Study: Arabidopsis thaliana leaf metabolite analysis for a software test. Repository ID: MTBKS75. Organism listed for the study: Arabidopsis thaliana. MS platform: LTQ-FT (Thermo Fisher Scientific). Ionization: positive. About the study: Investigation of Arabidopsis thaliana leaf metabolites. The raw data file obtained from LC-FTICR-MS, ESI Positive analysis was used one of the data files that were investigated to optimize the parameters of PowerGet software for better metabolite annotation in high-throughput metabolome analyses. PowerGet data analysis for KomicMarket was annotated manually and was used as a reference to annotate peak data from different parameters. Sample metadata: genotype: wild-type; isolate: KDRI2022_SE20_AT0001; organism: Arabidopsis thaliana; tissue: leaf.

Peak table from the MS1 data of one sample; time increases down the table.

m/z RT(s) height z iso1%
309.999 10 8.6e4 - -
380.035 10 5.0e4 - -
304.644 10 1.6e4 - -
311.995 14 1.8e4 - -
235.181 18 6.4e4 - -
810.870 23 2.9e4 - -
311.002 23 1.7e4 - -
380.032 32 9.4e4 - -
1101.698 32 7.2e4 - -
609.255 32 6.8e4 1 29
810.370 32 6.6e4 2 77
609.293 32 6.3e4 - -
540.613 32 5.8e4 3 107
811.919 32 5.7e4 - -
611.288 32 5.6e4 - -
235.177 32 5.5e4 1 17
307.998 32 5.4e4 - -
1118.725 32 4.9e4 - -
307.994 32 3.3e4 - -
378.025 32 3.2e4 - -
380.029 32 3.1e4 - -
304.641 32 2.9e4 - -
1124.652 32 2.3e4 - -
1115.557 32 1.7e4 - -
818.914 32 1.6e4 2 55
553.262 32 1.5e4 - -
1103.705 32 1.3e4 - -
625.265 32 1.3e4 - -
1115.024 32 1.3e4 - -
1217.513 32 1.2e4 - -
415.449 32 1.2e4 - -
415.198 33 2.0e4 - -
540.605 33 1.3e4 - -
308.003 37 7.3e4 - -
378.025 41 2.0e4 - -
540.613 43 7.1e4 3 86
818.414 43 1.6e4 2 91
1123.681 45 1.0e5 1 71
380.033 45 9.3e4 1 25
311.995 45 6.2e4 1 10
810.369 45 6.2e4 2 70
1217.557 45 3.4e4 - -
1119.728 45 3.2e4 1 28
304.641 45 2.6e4 - -
810.939 45 2.1e4 - -
553.263 45 1.4e4 3 112
405.209 45 1.3e4 - -
1118.694 45 1.2e4 - -
188.020 45 1.2e4 - -
1253.536 45 1.2e4 1 54
810.398 46 9.8e4 2 80
235.177 46 5.5e4 - -
376.028 46 4.9e4 - -
378.025 46 3.9e4 1 12
380.029 46 3.0e4 1 9
309.991 46 2.6e4 - -
1101.667 46 2.5e4 - -
540.605 46 2.2e4 - -
610.257 46 1.9e4 - -
812.421 46 1.8e4 - -
1119.695 46 1.5e4 - -
822.410 46 1.4e4 - -
304.644 56 2.3e4 - -
821.408 56 1.8e4 2 87
609.237 56 1.4e4 - -
380.032 59 9.7e4 - -
377.042 59 6.6e4 1 29
540.613 59 5.8e4 3 80
810.369 59 5.4e4 2 78
235.177 59 5.0e4 1 16
1102.702 59 4.0e4 - -
625.277 59 3.7e4 1 34
1123.649 59 3.3e4 - -
1115.056 59 2.3e4 - -
304.641 59 2.2e4 - -
810.438 59 2.0e4 - -
540.605 59 1.9e4 - -
553.263 59 1.8e4 - -
188.020 59 1.7e4 - -
641.272 59 1.5e4 - -
610.258 59 1.5e4 - -
625.264 59 1.3e4 - -
312.998 59 1.2e4 - -
308.003 68 6.6e4 - -
1124.715 68 3.5e4 - -
607.275 68 2.9e4 - -
380.035 80 9.8e4 - -
810.402 80 9.4e4 - -
611.295 80 5.0e4 - -
1124.715 80 4.1e4 - -
304.644 80 3.5e4 - -
405.463 80 2.0e4 - -
609.240 80 2.0e4 - -
608.275 80 1.5e4 - -
189.019 80 1.5e4 - -
540.947 81 2.4e4 - -
309.991 81 2.1e4 - -
188.019 81 1.3e4 - -
1123.592 87 1.4e4 - -
376.035 89 1.0e5 1 12
810.398 89 9.1e4 2 86
540.613 89 7.1e4 - -
311.995 89 5.5e4 1 18
1101.698 89 5.5e4 - -
1118.725 89 4.9e4 1 62
235.177 89 4.2e4 1 25
307.998 89 4.1e4 - -
378.025 89 3.6e4 - -
625.276 89 3.3e4 - -
1217.556 89 3.2e4 1 78
304.641 89 3.1e4 - -
810.940 89 2.8e4 - -
1125.687 89 2.0e4 - -
1101.668 89 2.0e4 1 60
380.028 89 1.9e4 - -
553.262 89 1.6e4 - -
188.020 89 1.6e4 - -
818.413 89 1.6e4 2 103
1118.694 89 1.5e4 1 55
541.280 89 1.5e4 - -
1114.554 89 1.5e4 2 104
1103.704 89 1.4e4 - -
641.271 89 1.2e4 - -
609.293 91 5.8e4 - -
540.605 91 2.2e4 - -
309.998 108 9.2e4 1 16
540.613 110 1.4e4 - -
1101.698 133 6.3e4 - -
609.254 133 6.0e4 1 23
311.995 133 4.8e4 1 28
235.177 133 4.7e4 1 6
607.266 133 4.4e4 - -
1217.556 133 3.4e4 1 73
378.025 133 3.1e4 1 12
376.028 133 3.0e4 - -
1119.728 133 2.5e4 - -
405.209 133 1.5e4 - -
1119.695 133 1.3e4 1 57
376.034 135 9.7e4 1 15
540.613 135 8.5e4 3 74
811.919 135 7.4e4 - -
810.369 135 5.8e4 2 84
553.264 135 4.0e4 - -
625.276 135 3.3e4 1 36
818.417 135 3.1e4 1 27
304.641 135 2.8e4 - -
812.421 135 2.1e4 - -
1101.669 135 2.1e4 - -
540.603 135 1.8e4 - -
570.325 135 1.7e4 - -
188.020 135 1.7e4 - -
382.029 135 1.5e4 - -
609.303 135 1.4e4 - -
415.449 135 1.3e4 - -
236.184 136 6.3e4 - -
1123.648 138 2.8e4 1 68
304.643 140 7.8e4 - -
541.285 140 5.3e4 - -
553.599 140 3.9e4 - -
304.638 140 3.2e4 - -
189.019 140 3.0e4 - -
381.037 140 3.0e4 - -
188.020 140 2.4e4 - -
304.646 140 1.9e4 - -
821.909 140 1.8e4 - -
608.278 140 1.6e4 2 61
405.455 140 1.5e4 - -
117.590 140 1.3e4 - -
305.144 140 1.2e4 - -
308.005 144 1.7e4 - -
540.613 152 9.6e4 3 73
1101.699 152 7.0e4 - -
607.266 152 6.9e4 - -
811.402 152 5.4e4 - -
307.998 152 4.9e4 - -
1118.726 152 4.8e4 - -
235.176 152 4.8e4 1 17
1217.557 152 3.9e4 - -
553.262 152 3.7e4 - -
304.642 152 3.1e4 - -
821.408 152 2.5e4 - -
818.914 152 2.5e4 - -
641.271 152 1.9e4 - -
1114.556 152 1.7e4 2 132
189.018 152 1.5e4 - -
607.256 152 1.5e4 - -
1123.591 152 1.4e4 - -
1103.705 152 1.3e4 - -
1219.565 152 1.2e4 - -
1123.714 162 5.6e4 - -
308.003 164 6.6e4 - -
309.998 171 9.0e4 1 14
811.403 171 1.7e4 - -
307.994 171 1.4e4 1 22
235.176 178 3.3e4 - -
810.901 185 3.2e4 - -
810.369 185 1.9e4 2 82
309.991 185 1.2e4 - -
1101.698 186 3.8e4 1 63
1118.725 186 3.0e4 1 72
